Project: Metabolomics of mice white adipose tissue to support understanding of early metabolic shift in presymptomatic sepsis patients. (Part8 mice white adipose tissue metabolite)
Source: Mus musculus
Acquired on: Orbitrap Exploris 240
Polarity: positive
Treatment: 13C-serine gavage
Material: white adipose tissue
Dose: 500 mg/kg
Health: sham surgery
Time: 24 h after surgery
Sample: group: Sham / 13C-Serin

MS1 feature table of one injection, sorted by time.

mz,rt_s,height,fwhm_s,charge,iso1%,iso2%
868.990,396,3.3e5,5,-,-,-
399.260,396,3.2e5,3,-,-,-
772.215,396,2.7e5,5,3,211,-
869.115,396,2.1e5,3,-,-,-
686.135,396,1.5e5,3,-,-,-
695.293,396,1.5e5,5,-,-,-
511.793,396,1.3e6,3,2,55,-
490.286,396,1.2e6,3,1,21,8
86.096,396,1.1e6,3,-,-,-
489.275,396,8.0e5,3,2,51,-
324.189,396,6.1e5,3,-,-,-
171.113,396,4.1e5,3,-,-,-
690.374,396,3.8e5,3,3,98,-
782.441,396,2.9e5,3,-,-,-
879.996,396,2.0e5,3,-,-,-
372.223,396,1.9e5,3,-,-,-
685.885,396,1.9e5,3,-,-,-
703.897,396,1.9e5,3,-,-,-
868.741,396,1.9e5,3,2,107,-
346.234,396,1.4e5,6,-,-,-
651.707,396,1.2e5,4,3,93,-
373.281,397,1.2e6,3,1,21,-
331.989,397,9.9e5,3,3,76,-
274.176,397,9.3e5,3,-,-,-
782.108,397,8.2e5,3,-,-,-
358.174,397,7.3e5,3,-,-,-
171.102,397,5.2e5,4,-,-,-
781.996,397,4.8e5,3,3,106,-
774.106,397,4.8e5,3,-,-,-
879.869,397,4.0e5,3,-,-,-
497.480,397,4.0e5,3,2,85,-
783.884,397,3.8e5,3,-,-,-
288.192,397,3.8e5,3,-,-,-
879.745,397,3.7e5,3,-,-,-
781.885,397,3.6e5,3,3,214,-
773.882,397,3.3e5,4,3,70,-
368.161,397,3.1e5,3,-,-,-
650.706,397,3.0e5,3,3,110,-
774.442,397,3.0e5,5,-,-,-
773.995,397,2.7e5,5,3,110,-
296.158,397,2.6e5,4,-,-,-
256.166,397,2.6e5,5,-,-,-
362.211,397,2.5e5,3,-,-,-
393.213,397,2.4e5,5,-,-,-
247.144,397,2.3e5,3,-,-,-
879.619,397,2.2e5,3,-,-,-
870.491,397,2.1e5,2,2,68,-
225.160,397,2.1e5,3,-,-,-
870.867,397,2.0e5,3,-,-,-
97.065,397,1.7e5,11,-,-,-
824.409,397,1.6e5,3,-,-,-
695.395,397,1.4e5,4,-,-,-
696.053,397,1.3e5,3,-,-,-
116.986,397,1.2e5,41,-,-,-
99.080,397,1.2e5,3,-,-,-
634.392,397,1.0e5,3,-,-,-
783.995,397,1.0e5,3,-,-,-
233.150,398,7.9e5,3,-,-,-
187.096,398,7.1e5,3,-,-,-
518.801,398,6.6e5,3,2,48,-
413.755,398,4.3e5,3,-,-,-
209.078,398,3.8e5,3,-,-,-
496.284,398,3.7e5,3,-,-,-
169.086,398,3.6e5,6,-,-,-
783.775,398,2.2e5,3,-,-,-
709.711,398,2.2e5,4,-,-,-
783.663,398,2.0e5,3,-,-,-
151.075,398,1.7e5,3,-,-,-
123.080,398,1.6e5,4,-,-,-
574.652,398,1.2e5,3,-,-,-
164.984,398,1.1e5,33,-,-,-
671.445,398,4.1e5,3,-,-,-
393.756,398,2.4e5,3,-,-,-
462.291,398,1.9e5,3,-,-,-
377.146,399,7.3e5,3,-,-,-
359.229,399,5.8e5,3,-,-,-
646.345,399,3.3e5,3,-,-,-
437.238,399,2.2e5,5,-,-,-
642.373,400,5.9e5,3,-,-,-
395.227,400,5.4e5,3,-,-,-
318.202,400,4.7e5,2,-,-,-
665.023,400,4.7e5,5,3,130,-
738.721,400,4.6e5,3,-,-,-
635.350,400,4.5e5,3,2,66,-
530.315,400,2.2e5,3,-,-,-
199.126,400,1.6e5,20,-,-,-
598.657,400,1.1e6,3,3,61,-
125.016,400,9.3e5,3,-,-,-
179.062,400,9.1e5,3,-,-,-
316.223,400,8.7e5,3,1,19,-
209.054,400,7.1e5,2,-,-,-
483.647,400,5.5e5,7,3,74,-
346.197,400,4.3e5,3,-,-,-
143.107,400,3.8e5,19,-,-,-
338.205,400,2.8e5,5,-,-,-
602.831,401,7.3e5,3,2,80,-
633.364,401,6.3e5,3,-,-,-
762.446,401,2.6e5,4,-,-,-
416.249,401,2.4e5,5,-,-,-
261.145,401,2.3e5,4,-,-,-
